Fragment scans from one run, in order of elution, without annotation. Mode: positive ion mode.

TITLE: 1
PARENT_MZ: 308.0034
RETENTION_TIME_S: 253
{289.0884, 999}
{290.1186, 557}
{192.9605, 335}
{273.1101, 241}
{266.0176, 234}
{207.8590, 190}
{291.9447, 183}
{263.0399, 175}
{246.9747, 175}
{210.0215, 166}

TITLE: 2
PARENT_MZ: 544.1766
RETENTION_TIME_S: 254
{526.2202, 999}
{527.2321, 341}
{508.1675, 217}
{524.2168, 80}
{509.2443, 75}
{483.0014, 59}
{450.0190, 59}
{490.2276, 52}
{364.1159, 44}
{528.0664, 44}

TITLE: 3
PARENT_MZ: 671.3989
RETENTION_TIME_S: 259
{599.0082, 999}
{571.0267, 629}
{617.0464, 436}
{600.0052, 404}
{589.0822, 284}
{653.0011, 183}
{572.0499, 182}
{607.0261, 141}
{634.9683, 123}
{557.0125, 113}

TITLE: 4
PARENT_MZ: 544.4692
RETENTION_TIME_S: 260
{526.2275, 999}
{490.2294, 339}
{508.2256, 276}
{472.2481, 248}
{527.1808, 239}
{454.2257, 141}
{442.2235, 117}
{509.2252, 100}
{491.2377, 77}
{473.1855, 54}

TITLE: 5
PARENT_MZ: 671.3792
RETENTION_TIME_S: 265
{599.0347, 999}
{635.0102, 632}
{571.0701, 541}
{617.0267, 513}
{600.0366, 432}
{653.0049, 422}
{589.0442, 322}
{572.0540, 270}
{618.0361, 225}
{636.0125, 204}

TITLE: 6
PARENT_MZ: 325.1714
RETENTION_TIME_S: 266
{271.0438, 999}
{289.0432, 552}
{307.0475, 550}
{229.0505, 502}
{243.0539, 448}
{272.0480, 188}
{290.0643, 112}
{308.0643, 111}
{253.0350, 107}
{230.0431, 103}

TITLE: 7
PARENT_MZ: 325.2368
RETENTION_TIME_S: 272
{307.1016, 999}
{263.0815, 975}
{271.0399, 956}
{229.0889, 785}
{289.0611, 749}
{243.0581, 411}
{305.1204, 305}
{261.0322, 290}
{107.1052, 279}
{156.0273, 229}

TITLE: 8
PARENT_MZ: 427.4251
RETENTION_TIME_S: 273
{409.0332, 999}
{291.0808, 749}
{278.9938, 623}
{264.0261, 534}
{259.0246, 372}
{410.0716, 358}
{391.0009, 357}
{260.9637, 293}
{363.1245, 234}
{194.9802, 218}

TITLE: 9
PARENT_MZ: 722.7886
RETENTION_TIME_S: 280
{576.3322, 999}
{414.3058, 400}
{577.2963, 329}
{415.2672, 120}
{578.3643, 68}
{396.3280, 66}
{705.3589, 36}
{704.4305, 31}

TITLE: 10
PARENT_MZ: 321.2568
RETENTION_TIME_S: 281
{303.0381, 999}
{305.0778, 667}
{301.9360, 465}
{194.9061, 312}
{274.9839, 281}
{304.0871, 274}
{275.1722, 271}
{259.0871, 267}
{285.1266, 218}
{151.0303, 178}

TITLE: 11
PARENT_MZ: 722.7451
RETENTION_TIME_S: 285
{576.2764, 999}
{414.3309, 411}
{577.2892, 358}
{403.1548, 245}
{703.0851, 142}
{396.3626, 116}
{704.0895, 112}
{686.0676, 108}
{417.1106, 100}
{415.4215, 95}

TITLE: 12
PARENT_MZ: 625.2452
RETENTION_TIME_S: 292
{607.0747, 999}
{467.0471, 592}
{449.0480, 514}
{589.0839, 502}
{493.0084, 355}
{590.0386, 256}
{608.0704, 231}
{491.0293, 219}
{407.0429, 198}
{421.0661, 187}

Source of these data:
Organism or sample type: Fungi
Mass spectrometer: amaZon X
Preparation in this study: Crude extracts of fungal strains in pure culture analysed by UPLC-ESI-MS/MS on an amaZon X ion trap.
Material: crude extract of pure fungal culture
Setting: root endosphere isolate
Method: UPLC-ESI-MS/MS, amaZon X
Dataset: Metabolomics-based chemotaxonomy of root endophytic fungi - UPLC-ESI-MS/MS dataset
